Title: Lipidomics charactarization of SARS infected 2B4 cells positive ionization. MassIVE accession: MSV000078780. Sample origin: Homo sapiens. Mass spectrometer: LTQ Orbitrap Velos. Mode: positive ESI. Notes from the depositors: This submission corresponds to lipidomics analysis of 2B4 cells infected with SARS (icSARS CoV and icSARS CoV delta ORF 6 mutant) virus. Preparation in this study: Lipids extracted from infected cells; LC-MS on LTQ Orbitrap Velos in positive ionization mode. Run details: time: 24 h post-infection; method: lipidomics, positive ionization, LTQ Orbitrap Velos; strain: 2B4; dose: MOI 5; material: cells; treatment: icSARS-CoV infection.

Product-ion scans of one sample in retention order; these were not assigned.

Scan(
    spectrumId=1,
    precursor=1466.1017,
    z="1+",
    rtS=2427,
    ions={
    706.5679: 4,
    707.6770: 5,
    708.6244: 2,
    720.5728: 86,
    721.4664: 2,
    732.6638: 6,
    733.6930: 9,
    734.5946: 18,
    746.6055: 100,
    747.6567: 3,
    758.6066: 4,
    759.6232: 5,
    760.6395: 16,
    903.6844: 5,
    929.6523: 5,
    1407.1716: 6
}
)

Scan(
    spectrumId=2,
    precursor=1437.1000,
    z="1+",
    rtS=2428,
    ions={
    690.5817: 80,
    691.5869: 77,
    704.6426: 14,
    705.6221: 21,
    716.6724: 9,
    717.6906: 9,
    720.5636: 9,
    721.5763: 7,
    732.7031: 11,
    746.6152: 94,
    747.6393: 100,
    760.6465: 15,
    761.6481: 11,
    874.6864: 5,
    915.6798: 13,
    929.6962: 7,
    930.7251: 9,
    1378.1230: 11
}
)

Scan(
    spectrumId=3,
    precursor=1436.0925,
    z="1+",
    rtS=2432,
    ions={
    690.5851: 83,
    691.2216: 3,
    704.6080: 13,
    716.6057: 9,
    720.5883: 9,
    746.6263: 100,
    760.6392: 13,
    873.6250: 4,
    929.6692: 9,
    1377.1794: 6
}
)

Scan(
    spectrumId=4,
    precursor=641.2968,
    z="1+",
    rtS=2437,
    ions={
    249.2495: 3,
    267.2394: 61,
    339.9834: 19,
    529.3679: 2,
    584.4411: 3,
    585.4487: 22,
    624.1806: 100,
    624.9367: 2
}
)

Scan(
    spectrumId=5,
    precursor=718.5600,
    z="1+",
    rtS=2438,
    ions={
    184.0243: 100,
    185.0033: 11,
    185.9960: 3,
    577.5496: 12
}
)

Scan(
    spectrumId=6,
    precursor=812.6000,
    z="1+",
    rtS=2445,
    ions={
    183.9992: 100,
    185.0071: 19,
    185.9985: 6,
    605.5609: 2,
    627.5624: 27,
    671.5413: 3,
    725.5683: 2,
    753.5265: 15,
    769.5837: 3
}
)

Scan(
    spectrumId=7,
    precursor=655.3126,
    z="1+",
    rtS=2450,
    ions={
    263.2026: 6,
    281.2142: 68,
    339.9557: 22,
    341.2500: 2,
    371.2751: 2,
    509.4915: 4,
    598.4405: 2,
    599.3510: 8,
    636.6583: 3,
    637.6770: 16,
    638.2983: 100
}
)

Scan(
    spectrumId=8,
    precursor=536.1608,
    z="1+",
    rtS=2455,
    ions={
    149.0436: 44,
    167.0541: 15,
    221.0825: 11,
    223.0619: 10,
    225.0412: 4,
    239.0929: 6,
    264.2667: 3,
    281.0490: 66,
    299.0594: 100,
    326.9630: 4,
    341.0149: 8,
    344.9734: 26,
    359.0256: 16,
    415.0331: 37
}
)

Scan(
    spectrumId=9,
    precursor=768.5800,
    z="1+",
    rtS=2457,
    ions={
    184.0115: 100,
    185.0007: 22,
    186.0523: 6,
    481.3624: 2,
    526.3458: 3,
    527.3676: 8,
    528.3667: 4,
    585.5282: 8,
    626.6172: 3,
    627.5756: 21,
    709.5058: 47
}
)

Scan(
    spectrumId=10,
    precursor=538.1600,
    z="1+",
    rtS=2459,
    ions={
    281.0343: 8,
    282.0384: 5,
    283.0214: 10,
    504.1669: 4,
    505.1389: 34,
    520.1252: 14,
    521.1556: 100
}
)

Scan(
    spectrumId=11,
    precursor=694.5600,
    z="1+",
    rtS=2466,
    ions={
    184.0098: 100,
    185.0159: 33,
    186.0132: 15,
    637.4715: 4,
    638.4288: 29
}
)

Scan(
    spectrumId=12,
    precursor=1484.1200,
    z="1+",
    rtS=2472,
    ions={
    692.6163: 89,
    706.5930: 12,
    716.6004: 14,
    717.6172: 23,
    718.6316: 87,
    732.6432: 9,
    766.6354: 66,
    767.6309: 24,
    768.6263: 16,
    780.6298: 12,
    792.6550: 100,
    793.6913: 6,
    794.6957: 4,
    806.7504: 14,
    901.7623: 4,
    949.7323: 7,
    975.7709: 9,
    1425.1271: 13
}
)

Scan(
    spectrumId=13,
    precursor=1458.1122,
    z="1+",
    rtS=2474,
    ions={
    690.6736: 3,
    691.6621: 5,
    692.6134: 100,
    706.6375: 10,
    742.7499: 3,
    766.6187: 79,
    767.6292: 5,
    768.6511: 3,
    780.6991: 13,
    875.7744: 3,
    949.6786: 12,
    1399.2200: 5
}
)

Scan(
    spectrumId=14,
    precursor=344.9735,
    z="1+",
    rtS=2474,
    ions={
    121.1358: 5,
    175.1895: 3,
    189.1216: 3,
    232.2115: 4,
    233.1387: 60,
    247.2403: 8,
    270.2838: 3,
    285.2800: 5,
    288.3336: 46,
    289.2698: 31,
    298.2969: 21,
    299.2724: 15,
    311.1956: 4,
    313.2111: 100,
    326.3904: 4,
    327.2628: 53,
    328.1113: 12,
    328.9471: 12
}
)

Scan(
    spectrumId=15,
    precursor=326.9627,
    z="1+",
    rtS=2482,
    ions={
    133.1609: 3,
    175.0180: 10,
    177.0950: 3,
    184.0333: 4,
    189.2189: 4,
    207.1186: 3,
    239.1188: 3,
    250.9870: 100,
    251.8148: 3,
    257.2051: 5,
    267.9998: 3,
    271.2188: 10,
    281.2759: 8,
    282.1065: 4,
    284.3168: 3,
    298.1136: 3,
    299.3611: 5,
    309.2920: 17
}
)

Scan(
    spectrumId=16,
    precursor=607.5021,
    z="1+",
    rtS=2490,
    ions={
    279.2470: 43,
    309.2091: 2,
    495.3119: 9,
    551.3703: 100,
    552.3459: 2,
    589.5267: 5
}
)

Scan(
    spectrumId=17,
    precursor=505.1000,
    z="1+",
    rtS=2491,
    ions={
    91.0566: 10,
    149.0436: 100,
    150.0426: 13,
    151.0403: 26,
    167.0542: 32,
    169.0504: 8,
    221.0822: 13,
    223.0790: 8,
    281.0492: 30,
    282.0490: 11,
    283.0459: 31,
    299.0595: 47,
    300.0593: 19,
    301.0566: 52,
    344.9724: 17,
    345.9724: 14,
    346.9713: 52,
    417.0295: 8
}
)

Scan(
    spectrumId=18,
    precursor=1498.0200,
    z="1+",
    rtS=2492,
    ions={
    692.5836: 3,
    706.6805: 23,
    716.6952: 11,
    730.6486: 3,
    732.5853: 91,
    746.6906: 16,
    766.6366: 100,
    780.6703: 10,
    782.6847: 20,
    792.6317: 27,
    793.7070: 5,
    796.6310: 3,
    806.7242: 5,
    915.7942: 5,
    949.7172: 4,
    975.8756: 4,
    976.8359: 3,
    1439.2286: 11
}
)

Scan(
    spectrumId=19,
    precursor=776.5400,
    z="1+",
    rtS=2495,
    ions={
    184.0162: 3,
    385.2781: 18,
    386.2739: 34,
    387.2737: 24,
    390.2823: 70,
    391.2689: 100,
    392.2789: 56,
    577.5765: 3,
    591.5929: 8,
    607.5633: 2,
    635.5781: 10,
    758.5770: 29
}
)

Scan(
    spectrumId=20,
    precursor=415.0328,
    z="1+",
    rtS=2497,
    ions={
    91.0567: 7,
    119.0846: 100,
    326.9626: 9,
    344.9731: 68,
    399.0022: 2,
    415.0328: 19
}
)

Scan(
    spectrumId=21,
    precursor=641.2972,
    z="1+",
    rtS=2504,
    ions={
    249.2242: 3,
    267.2111: 59,
    303.2625: 3,
    339.9733: 20,
    529.3717: 5,
    570.4797: 5,
    584.3904: 3,
    585.4363: 63,
    622.8359: 4,
    624.2055: 100
}
)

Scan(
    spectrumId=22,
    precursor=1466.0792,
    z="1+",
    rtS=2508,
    ions={
    692.7047: 21,
    693.7148: 48,
    694.6603: 19,
    706.6929: 21,
    718.7059: 78,
    719.6361: 100,
    720.6429: 96,
    732.6598: 67,
    733.6012: 37,
    734.6174: 60,
    746.7631: 71,
    747.6382: 72,
    748.7020: 59,
    760.7358: 54,
    761.8682: 18,
    772.8559: 20,
    773.7656: 28,
    774.6698: 18
}
)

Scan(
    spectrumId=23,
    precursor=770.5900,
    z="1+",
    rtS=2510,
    ions={
    184.0231: 81,
    185.0223: 18,
    186.0156: 6,
    386.2471: 5,
    505.2277: 4,
    629.5377: 26,
    647.5487: 11,
    711.6006: 2,
    727.5044: 100,
    728.1785: 4
}
)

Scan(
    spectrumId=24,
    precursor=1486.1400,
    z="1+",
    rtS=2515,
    ions={
    692.5679: 11,
    693.5929: 7,
    718.6052: 90,
    719.5947: 20,
    720.6125: 12,
    732.6165: 14,
    742.5914: 7,
    744.6371: 13,
    766.5868: 11,
    767.6279: 15,
    768.6074: 100,
    769.6096: 10,
    770.6750: 5,
    782.7157: 15,
    793.6215: 6,
    794.6510: 12,
    951.7590: 8,
    1427.1918: 10
}
)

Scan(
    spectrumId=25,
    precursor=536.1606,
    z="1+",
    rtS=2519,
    ions={
    91.0568: 4,
    149.0437: 55,
    167.0542: 17,
    221.0826: 10,
    223.0617: 7,
    225.0414: 7,
    239.0931: 6,
    281.0490: 66,
    299.0594: 100,
    326.9626: 6,
    341.0150: 7,
    344.9735: 35,
    359.0256: 13,
    403.2362: 3,
    415.0331: 13,
    423.2048: 9,
    479.2672: 28,
    480.2704: 9
}
)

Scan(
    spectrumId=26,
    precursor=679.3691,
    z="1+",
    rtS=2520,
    ions={
    184.0742: 3,
    305.3050: 16,
    322.0117: 32,
    323.3201: 100,
    567.3858: 3,
    623.4385: 22,
    662.2955: 94
}
)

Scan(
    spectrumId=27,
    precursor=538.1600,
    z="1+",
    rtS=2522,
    ions={
    149.0434: 68,
    151.0407: 14,
    167.0545: 17,
    221.0826: 10,
    223.0626: 11,
    281.0488: 57,
    282.0494: 21,
    283.0461: 60,
    299.0594: 81,
    300.0587: 35,
    301.0565: 100,
    343.0108: 9,
    344.9743: 14,
    345.9734: 7,
    346.9706: 32,
    361.0226: 19,
    416.0368: 10,
    417.0312: 57
}
)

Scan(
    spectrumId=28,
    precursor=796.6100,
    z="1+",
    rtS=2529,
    ions={
    184.0186: 100,
    184.9963: 20,
    186.0123: 5,
    655.6429: 6,
    753.5357: 13
}
)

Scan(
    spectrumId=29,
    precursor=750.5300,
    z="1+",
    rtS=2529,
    ions={
    361.2602: 3,
    364.2720: 48,
    365.2607: 51,
    366.2489: 25,
    385.2639: 10,
    386.2673: 21,
    387.2574: 19,
    390.2593: 13,
    609.5295: 100,
    610.1636: 4,
    731.6365: 2,
    732.5613: 23
}
)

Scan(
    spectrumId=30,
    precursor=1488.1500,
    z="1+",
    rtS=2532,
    ions={
    716.6792: 8,
    718.6138: 45,
    719.6310: 74,
    720.6257: 54,
    733.6383: 13,
    734.6934: 11,
    742.6261: 24,
    744.7693: 12,
    746.6240: 23,
    768.6416: 66,
    769.6407: 100,
    770.6460: 50,
    782.6784: 11,
    783.6617: 16,
    784.6862: 11,
    796.7607: 8,
    952.7689: 10,
    1429.2706: 13
}
)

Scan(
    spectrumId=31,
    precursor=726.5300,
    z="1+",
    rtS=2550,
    ions={
    361.2663: 16,
    362.2708: 31,
    363.2604: 21,
    364.2537: 71,
    365.2496: 100,
    366.2369: 55,
    585.5487: 3,
    667.5381: 3,
    708.5546: 34
}
)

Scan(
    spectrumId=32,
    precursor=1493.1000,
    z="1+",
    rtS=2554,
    ions={
    732.6540: 78,
    733.6041: 89,
    734.6443: 50,
    735.7086: 47,
    746.6705: 18,
    747.6145: 15,
    748.6583: 9,
    749.8367: 5,
    758.7430: 43,
    759.6414: 44,
    760.6495: 94,
    761.6620: 100,
    772.7593: 7,
    773.7562: 11,
    774.7666: 10,
    775.7272: 14,
    915.7705: 4,
    1434.1489: 14
}
)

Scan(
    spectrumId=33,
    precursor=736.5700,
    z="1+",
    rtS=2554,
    ions={
    184.0720: 100,
    185.0755: 25,
    186.0762: 11
}
)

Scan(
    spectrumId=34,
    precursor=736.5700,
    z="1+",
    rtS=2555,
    ions={
    184.0069: 100,
    185.0139: 30,
    186.0319: 11,
    359.2305: 6,
    378.2628: 21,
    718.5587: 4
}
)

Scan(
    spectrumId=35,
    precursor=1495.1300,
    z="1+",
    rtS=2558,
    ions={
    734.6204: 86,
    735.6226: 84,
    736.6292: 2,
    748.6241: 12,
    749.6580: 13,
    760.6331: 94,
    761.6388: 100,
    762.7422: 2,
    774.6465: 13,
    775.6810: 14,
    917.6395: 6,
    918.7368: 6,
    943.6653: 5,
    944.7832: 6,
    1436.2123: 9
}
)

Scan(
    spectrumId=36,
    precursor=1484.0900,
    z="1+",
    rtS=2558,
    ions={
    690.5382: 10,
    692.6761: 10,
    716.6383: 55,
    718.7152: 78,
    730.6182: 9,
    732.6756: 9,
    742.6145: 70,
    756.7411: 10,
    766.6978: 47,
    767.8170: 7,
    768.6525: 100,
    780.7787: 7,
    782.5311: 10,
    794.7294: 44,
    801.7313: 6,
    899.5814: 6,
    949.7417: 5,
    1425.2189: 6
}
)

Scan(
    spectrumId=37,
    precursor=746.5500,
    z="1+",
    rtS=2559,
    ions={
    184.0192: 100,
    185.0162: 11,
    186.0187: 4,
    386.2455: 3,
    605.5257: 9,
    623.5928: 4,
    703.5045: 54
}
)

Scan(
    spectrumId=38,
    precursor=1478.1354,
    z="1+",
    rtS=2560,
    ions={
    717.7615: 4,
    718.6387: 100,
    732.6469: 11,
    734.6252: 20,
    735.6724: 3,
    742.6207: 2,
    743.6393: 4,
    744.6521: 34,
    748.6253: 4,
    758.6914: 4,
    760.6246: 67,
    761.6199: 4,
    774.6591: 14,
    901.7827: 4,
    917.6837: 3,
    943.7264: 10,
    1419.2437: 8
}
)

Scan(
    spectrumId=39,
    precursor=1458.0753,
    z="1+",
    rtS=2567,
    ions={
    476.3746: 17,
    690.5118: 53,
    691.4688: 11,
    692.6812: 24,
    695.4514: 14,
    716.8949: 25,
    722.8495: 15,
    735.5724: 13,
    742.6486: 75,
    744.6997: 19,
    766.4557: 46,
    768.7256: 100,
    782.5990: 34,
    805.7474: 19,
    808.8856: 15,
    872.6792: 17,
    925.7677: 11,
    1399.2935: 16
}
)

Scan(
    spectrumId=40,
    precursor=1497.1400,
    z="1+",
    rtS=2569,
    ions={
    734.6073: 35,
    735.6216: 77,
    736.6119: 76,
    737.6016: 31,
    749.6106: 10,
    750.6213: 12,
    751.6893: 6,
    760.6215: 34,
    761.6194: 91,
    762.6206: 100,
    763.6191: 40,
    775.6403: 12,
    776.6468: 15,
    777.7285: 6,
    918.8861: 5,
    919.7402: 6,
    945.7148: 5,
    1438.1711: 12
}
)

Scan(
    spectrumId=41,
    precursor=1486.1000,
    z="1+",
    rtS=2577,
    ions={
    692.6154: 25,
    717.6772: 14,
    718.6715: 80,
    725.4878: 14,
    732.6946: 18,
    742.6859: 50,
    744.8031: 45,
    757.6014: 6,
    768.7389: 100,
    770.6188: 30,
    782.6312: 45,
    794.5074: 10,
    796.9442: 7,
    808.8151: 12,
    842.9491: 20,
    875.6942: 38,
    925.9817: 20,
    1427.4430: 27
}
)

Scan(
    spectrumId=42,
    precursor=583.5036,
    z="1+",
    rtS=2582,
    ions={
    201.0892: 4,
    203.1161: 9,
    261.2339: 5,
    267.1587: 6,
    269.2010: 20,
    271.2800: 4,
    277.2302: 8,
    279.2551: 100,
    281.2345: 4,
    285.2020: 14,
    287.2633: 5,
    297.2256: 4,
    425.3857: 6,
    491.4846: 19,
    509.4932: 7,
    527.3725: 32,
    547.4921: 5,
    565.5293: 30
}
)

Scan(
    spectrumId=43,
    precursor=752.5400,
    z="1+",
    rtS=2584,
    ions={
    361.2914: 13,
    362.2698: 23,
    363.2969: 16,
    364.2625: 52,
    365.2785: 71,
    366.2637: 37,
    387.2949: 16,
    388.2935: 33,
    389.3142: 25,
    390.2887: 64,
    391.2874: 100,
    392.2888: 57,
    611.5833: 15,
    734.5817: 55
}
)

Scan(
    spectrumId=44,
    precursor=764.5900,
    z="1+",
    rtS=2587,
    ions={
    94.9647: 3,
    126.8509: 3,
    184.0719: 100,
    185.0755: 42,
    186.0760: 42,
    187.0795: 10,
    188.8004: 3,
    191.1150: 3,
    384.0781: 3,
    548.6215: 3,
    639.9034: 3
}
)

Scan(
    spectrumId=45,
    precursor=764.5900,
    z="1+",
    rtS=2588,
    ions={
    184.0102: 100,
    185.0205: 52,
    186.0275: 51,
    187.0228: 13,
    188.0411: 2,
    623.5359: 7,
    705.6119: 3
}
)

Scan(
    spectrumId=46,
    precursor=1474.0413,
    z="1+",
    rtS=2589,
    ions={
    704.7693: 20,
    705.7084: 32,
    706.6254: 19,
    714.5933: 29,
    720.5519: 21,
    730.7516: 20,
    731.7323: 16,
    736.5852: 40,
    744.7617: 29,
    760.5129: 52,
    761.7136: 16,
    768.6694: 100,
    769.6895: 20,
    770.6729: 67,
    784.5704: 21,
    952.1477: 17,
    952.8824: 26,
    1415.0884: 29
}
)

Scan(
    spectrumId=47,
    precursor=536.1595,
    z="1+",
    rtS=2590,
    ions={
    105.1210: 3,
    126.1161: 4,
    149.0436: 45,
    167.0540: 16,
    184.9396: 3,
    211.0923: 4,
    221.0824: 10,
    223.0619: 5,
    225.0426: 4,
    239.0919: 6,
    281.0489: 61,
    299.0595: 100,
    326.9626: 4,
    341.0156: 7,
    344.9734: 30,
    359.0265: 13,
    415.0335: 20,
    471.4692: 3
}
)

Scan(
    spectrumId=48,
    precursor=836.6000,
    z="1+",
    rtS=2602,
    ions={
    184.0332: 100,
    185.0168: 11,
    185.9628: 3,
    651.5787: 26
}
)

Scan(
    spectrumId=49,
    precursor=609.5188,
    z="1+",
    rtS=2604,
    ions={
    135.1030: 5,
    201.1301: 5,
    203.1562: 5,
    213.2178: 5,
    261.3009: 5,
    269.1919: 10,
    277.2247: 7,
    279.2550: 100,
    285.2046: 7,
    287.2288: 7,
    305.2701: 26,
    311.2185: 7,
    355.1452: 34,
    517.5632: 7,
    535.5657: 5,
    553.3945: 21,
    591.5554: 44,
    592.4983: 5
}
)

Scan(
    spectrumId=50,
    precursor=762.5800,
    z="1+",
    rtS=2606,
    ions={
    184.0164: 100,
    185.0172: 29,
    186.0126: 12
}
)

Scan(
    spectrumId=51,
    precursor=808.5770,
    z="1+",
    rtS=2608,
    ions={
    146.9805: 15,
    184.0719: 100,
    185.0757: 2,
    603.5296: 6,
    625.5120: 12
}
)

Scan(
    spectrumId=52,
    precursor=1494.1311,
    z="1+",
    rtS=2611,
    ions={
    734.6257: 94,
    748.6257: 14,
    760.6271: 100,
    761.6046: 4,
    774.6559: 16,
    917.6345: 5,
    943.7223: 5,
    1435.1494: 6
}
)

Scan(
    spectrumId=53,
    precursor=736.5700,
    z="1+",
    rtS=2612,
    ions={
    184.0719: 100,
    185.0755: 25,
    186.0763: 10
}
)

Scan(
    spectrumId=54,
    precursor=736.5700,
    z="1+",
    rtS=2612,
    ions={
    184.0297: 100,
    185.0252: 30,
    186.0159: 14
}
)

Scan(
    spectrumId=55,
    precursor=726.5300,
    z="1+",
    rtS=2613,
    ions={
    337.3080: 5,
    361.2651: 17,
    362.2816: 29,
    363.2858: 23,
    364.2686: 68,
    365.2691: 100,
    366.2596: 55,
    390.2631: 24,
    546.5683: 3,
    585.5375: 45,
    708.5753: 35
}
)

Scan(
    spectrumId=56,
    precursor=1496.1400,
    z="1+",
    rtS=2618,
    ions={
    734.5919: 60,
    735.6194: 93,
    736.6323: 55,
    748.6766: 7,
    749.6399: 14,
    750.7446: 9,
    760.6404: 65,
    761.6431: 100,
    762.6266: 75,
    774.6479: 8,
    775.6638: 17,
    776.6787: 11,
    918.7321: 7,
    919.7921: 3,
    943.8267: 3,
    944.7556: 6,
    945.6538: 4,
    1437.1199: 15
}
)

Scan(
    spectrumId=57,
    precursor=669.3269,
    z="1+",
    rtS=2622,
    ions={
    277.2737: 9,
    295.2615: 85,
    339.9948: 26,
    544.5585: 2,
    613.5248: 3,
    652.2601: 100
}
)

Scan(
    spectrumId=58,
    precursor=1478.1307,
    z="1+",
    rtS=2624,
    ions={
    692.6005: 7,
    716.6505: 4,
    717.7844: 8,
    718.6219: 100,
    732.6284: 15,
    734.5983: 10,
    744.6339: 22,
    748.6752: 4,
    760.6171: 86,
    761.6430: 8,
    762.6685: 3,
    774.7294: 13,
    786.6334: 5,
    800.6816: 2,
    901.5363: 4,
    917.7156: 2,
    943.6765: 10,
    1419.2313: 8
}
)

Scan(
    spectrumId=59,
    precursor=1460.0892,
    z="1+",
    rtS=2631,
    ions={
    692.7140: 28,
    706.4584: 5,
    716.6149: 30,
    718.5698: 28,
    726.6306: 6,
    731.2565: 16,
    732.5253: 15,
    742.6260: 39,
    744.8666: 47,
    756.7908: 18,
    758.5776: 15,
    760.7675: 20,
    767.6953: 13,
    768.6486: 100,
    884.5165: 15,
    885.6703: 32,
    910.9640: 18,
    940.5428: 13
}
)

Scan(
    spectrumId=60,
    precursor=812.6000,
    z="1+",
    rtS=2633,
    ions={
    184.0252: 100,
    185.0124: 19,
    186.0326: 5,
    627.5668: 23,
    752.5989: 3,
    753.5543: 2
}
)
